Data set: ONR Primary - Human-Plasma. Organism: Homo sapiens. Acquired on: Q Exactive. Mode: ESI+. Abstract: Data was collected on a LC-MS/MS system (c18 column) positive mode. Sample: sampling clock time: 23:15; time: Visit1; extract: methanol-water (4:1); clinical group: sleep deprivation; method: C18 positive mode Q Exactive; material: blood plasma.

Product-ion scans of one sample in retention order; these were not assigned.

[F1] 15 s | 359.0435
++++ > 50 %: [269.0479 359.0434]
++ 5–20 %: [62.9820 132.0030 138.0523 199.9902 204.0241 255.0323 257.0481 287.0583 301.0375 315.0531]
+ ≤ 5 %: [96.9219 112.8956 134.0186 146.0185 160.0343 175.0453 178.0082 189.0610 226.0061 243.0334 270.0514 271.0635 283.0269 313.0365 341.0326]

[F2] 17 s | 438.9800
++++ > 50 %: [403.0074]
++ 5–20 %: [80.9479 199.9906 381.0230 404.0125]
+ ≤ 5 %: [62.9820 135.0027 323.0196]

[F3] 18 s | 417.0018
++++ > 50 %: [381.0254]
+++ 20–50 %: [199.9903]
++ 5–20 %: [80.9478 96.9218 112.8955 114.8929 255.0326 269.0481 323.0201 337.0349 359.0443 382.0294]
+ ≤ 5 %: [62.9820 180.9035 353.0313]

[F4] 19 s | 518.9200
++++ > 50 %: [403.0073]
+++ 20–50 %: [460.9661]
++ 5–20 %: [80.9479]
+ ≤ 5 %: [96.9217 113.8703 184.9216 305.7223]

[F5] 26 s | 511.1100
++++ > 50 %: [331.0446]
+++ 20–50 %: [243.0649 287.0539]
++ 5–20 %: [132.0652 225.0536 269.0443 305.0637]
+ ≤ 5 %: [73.8932 74.0599]

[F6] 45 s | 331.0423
++++ > 50 %: [225.0546 243.0649 287.0542]
+++ 20–50 %: [56.9652 199.0757 269.0435 305.0652]
++ 5–20 %: [125.1071 142.0175 164.0225 200.0227 201.0548 217.0856 231.0649 261.0753]
+ ≤ 5 %: [72.9597 130.0174 144.0331 146.0120 160.0280 162.0074 172.0276 182.0338 185.0229 197.0580 213.0554 219.0653 251.0335 257.7441]

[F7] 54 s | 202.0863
++++ > 50 %: [184.0753 202.0857]
+++ 20–50 %: [156.0809]
++ 5–20 %: [157.0763]

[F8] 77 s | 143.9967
++++ > 50 %: [84.9597 120.0234]
+++ 20–50 %: [102.9702 122.0191]
++ 5–20 %: [97.0076 120.9808]
+ ≤ 5 %: [78.9970 102.0131]

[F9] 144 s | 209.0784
++++ > 50 %: [84.9597 190.1221]
+++ 20–50 %: [102.9703 143.9966 149.0594 209.0776]
++ 5–20 %: [116.0247 159.8460 191.1255]

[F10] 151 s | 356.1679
++++ > 50 %: [356.1701]
+ ≤ 5 %: [77.0128 146.0973 293.0149 352.9513]

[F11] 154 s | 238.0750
++++ > 50 %: [215.0585]
+++ 20–50 %: [233.0691]
++ 5–20 %: [220.1327]
+ ≤ 5 %: [50.0760]

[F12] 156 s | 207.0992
++++ > 50 %: [84.9596 207.0990]
+++ 20–50 %: [102.9699 143.9968]
++ 5–20 %: [120.9809 125.9860]
+ ≤ 5 %: [109.0564]
